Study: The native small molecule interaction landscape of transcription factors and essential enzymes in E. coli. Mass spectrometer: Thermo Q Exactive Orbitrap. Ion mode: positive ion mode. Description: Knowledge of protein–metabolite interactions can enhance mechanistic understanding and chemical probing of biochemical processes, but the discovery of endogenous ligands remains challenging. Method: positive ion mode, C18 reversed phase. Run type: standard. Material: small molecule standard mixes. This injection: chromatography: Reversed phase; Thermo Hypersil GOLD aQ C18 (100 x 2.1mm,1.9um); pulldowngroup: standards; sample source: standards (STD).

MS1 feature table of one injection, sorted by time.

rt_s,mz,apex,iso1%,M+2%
268,519.167,6.8e4,-,-
268,417.139,6.3e4,-,-
268,274.026,5.7e4,-,-
268,418.134,5.5e4,-,-
268,308.899,4.6e4,-,-
268,249.078,4.2e4,-,-
268,225.131,4.1e4,-,-
268,301.141,3.6e4,-,-
269,246.013,1.2e5,-,-
269,225.043,1.2e5,-,-
269,278.248,6.9e4,-,-
269,316.284,6.5e4,-,-
269,192.972,6.2e4,-,-
269,224.063,5.6e4,-,-
269,265.141,5.5e4,-,-
269,415.231,4.2e4,-,-
269,406.369,4.0e4,-,-
269,224.951,3.3e4,-,-
269,236.878,3.2e4,-,-
270,359.240,3.2e5,-,-
270,223.064,2.7e5,-,-
270,353.116,1.3e5,-,-
270,367.209,1.2e5,-,-
270,337.074,9.5e4,-,-
270,281.051,8.9e4,-,-
270,304.905,7.2e4,-,-
270,239.076,6.0e4,-,-
270,369.012,5.5e4,-,-
270,269.247,5.4e4,-,-
270,248.010,4.5e4,-,-
270,314.855,4.2e4,-,-
271,473.971,3.7e5,-,-
271,400.071,3.4e5,-,-
271,422.031,3.2e5,-,-
271,791.123,3.2e5,-,-
271,306.008,3.1e5,-,-
271,324.018,2.9e5,-,-
271,475.969,2.8e5,-,-
271,302.057,2.7e5,-,-
271,224.091,2.6e5,-,-
271,468.028,2.6e5,-,-
271,209.153,2.5e5,-,-
271,478.998,2.5e5,29,52
271,417.344,2.5e5,-,-
271,415.118,2.5e5,-,-
271,386.055,2.3e5,20,-
271,372.057,2.1e5,-,-
271,470.025,1.9e5,-,-
271,789.126,1.8e5,-,-
271,244.052,1.8e5,-,-
271,308.004,1.8e5,-,-
271,424.028,1.7e5,-,-
271,326.015,1.7e5,-,-
271,417.115,1.3e5,-,-
271,327.216,1.1e5,-,-
271,390.085,1.0e5,-,-
271,443.182,9.6e4,-,-
271,278.013,8.3e4,-,-
271,288.041,8.2e4,-,-
271,392.081,7.9e4,-,-
271,452.051,7.8e4,-,-
271,316.073,6.9e4,-,-
271,400.125,6.6e4,-,-
271,324.279,6.5e4,-,-
271,458.072,5.9e4,-,-
271,208.883,4.1e4,-,-
271,292.924,3.0e4,-,-
272,402.069,1.6e5,-,-
272,257.036,1.5e5,-,-
272,327.078,1.5e5,-,-
272,304.054,9.4e4,-,-
272,385.138,7.0e4,-,-
273,427.117,2.7e5,29,-
273,277.179,2.5e5,-,-
273,306.279,8.9e4,-,-
273,333.114,7.2e4,-,-
273,294.184,6.6e4,-,-
273,311.221,5.9e4,-,-
273,346.103,5.5e4,-,-
273,223.205,5.4e4,-,-
273,381.279,5.3e4,-,-
273,327.271,5.1e4,-,-
273,241.037,4.8e4,-,-
273,205.195,3.4e4,-,-
274,318.280,2.1e5,-,-
274,203.106,1.9e5,-,-
274,254.247,1.4e5,-,-
274,406.414,1.3e5,-,-
274,161.096,1.3e5,-,-
274,367.120,9.4e4,-,-
274,299.161,8.8e4,-,-
274,219.603,7.0e4,-,-
274,397.167,6.2e4,-,-
274,313.273,5.7e4,-,-
275,362.326,2.9e5,29,-
275,272.258,2.5e5,-,-
275,478.295,1.1e5,-,-
275,353.104,1.0e5,-,-
275,379.120,9.4e4,-,-
275,257.151,7.6e4,-,-
275,265.216,6.7e4,-,-
276,173.961,2.9e5,-,-
276,526.972,1.3e5,-,-
276,178.077,8.6e4,-,-
276,363.216,7.9e4,-,-
276,225.148,6.5e4,-,-
276,252.092,6.2e4,-,-
276,255.195,4.8e4,-,-
277,251.069,3.7e5,-,-
277,203.978,2.4e5,-,-
277,408.066,2.3e5,-,-
277,287.125,2.1e5,-,-
277,238.061,2.0e5,-,-
277,459.054,1.9e5,-,-
277,335.419,1.6e5,-,-
277,354.206,1.5e5,-,-
277,222.066,1.4e5,-,-
277,280.109,1.3e5,-,-
277,183.080,1.3e5,-,-
277,237.053,1.3e5,-,-
277,165.069,1.1e5,-,-
277,337.052,1.1e5,-,-
277,494.405,1.1e5,-,-
277,171.728,1.1e5,-,-
277,373.009,1.0e5,-,-
277,297.111,8.7e4,-,-
277,276.910,7.0e4,-,-
277,291.159,7.0e4,-,-
277,335.220,6.6e4,-,-
277,325.141,5.9e4,-,-
277,154.955,5.5e4,-,-
277,174.962,3.4e4,-,-
278,164.984,3.4e5,-,-
278,247.205,3.3e5,24,-
278,339.170,2.4e5,-,-
278,319.072,2.3e5,-,-
278,450.379,1.9e5,-,-
278,326.095,1.8e5,-,-
278,385.037,1.5e5,-,-
279,327.253,1.2e5,-,-
279,343.267,7.6e4,-,-
280,373.273,3.6e5,-,-
280,244.263,3.3e5,-,-
280,274.254,2.9e5,-,-
280,381.136,2.4e5,-,-
280,379.084,1.8e5,-,-
280,167.034,1.4e5,-,-
280,463.214,1.2e5,-,-
280,426.321,1.2e5,-,-
280,219.138,1.0e5,-,-
280,354.038,9.6e4,-,-
280,287.222,7.9e4,-,-
280,431.276,7.3e4,-,-
280,385.686,6.8e4,-,-
280,518.166,6.1e4,-,-
280,288.270,5.2e4,-,-
280,203.143,4.0e4,-,-
281,372.232,2.6e5,-,-
281,431.155,1.3e5,-,-
281,417.139,8.2e4,-,-
281,421.153,7.9e4,-,-
281,345.607,7.6e4,-,-
281,345.135,6.6e4,-,-
281,367.246,6.3e4,-,-
281,351.215,4.7e4,-,-
281,334.076,4.6e4,-,-
281,177.128,3.6e4,-,-
281,155.107,3.2e4,-,-
282,281.171,2.3e5,-,-
282,343.295,1.5e5,-,-
282,366.261,5.0e4,-,-
282,201.073,3.8e4,-,-
282,350.287,3.6e4,-,-
283,318.149,1.4e5,-,-
283,240.232,1.1e5,-,-
283,349.182,4.1e4,-,-
283,392.288,4.0e4,-,-
283,327.200,3.5e4,-,-
283,323.916,3.0e4,-,-
284,414.300,2.0e5,35,-
284,288.253,1.3e5,-,-
284,432.311,8.6e4,-,-
284,381.225,4.6e4,-,-
284,311.257,4.6e4,-,-
284,260.918,4.6e4,-,-
284,690.206,3.4e4,-,-
284,449.198,3.0e5,-,-
284,315.232,1.2e5,-,-
284,425.154,1.1e5,-,-
284,211.148,1.0e5,-,-
284,439.169,9.8e4,-,-
284,159.117,9.2e4,-,-
284,273.221,7.8e4,-,-
284,163.075,7.1e4,-,-
284,270.315,6.7e4,-,-
284,355.224,5.9e4,-,-
284,286.871,5.9e4,-,-
284,217.159,5.3e4,-,-
284,309.908,5.0e4,-,-
284,307.190,4.8e4,-,-
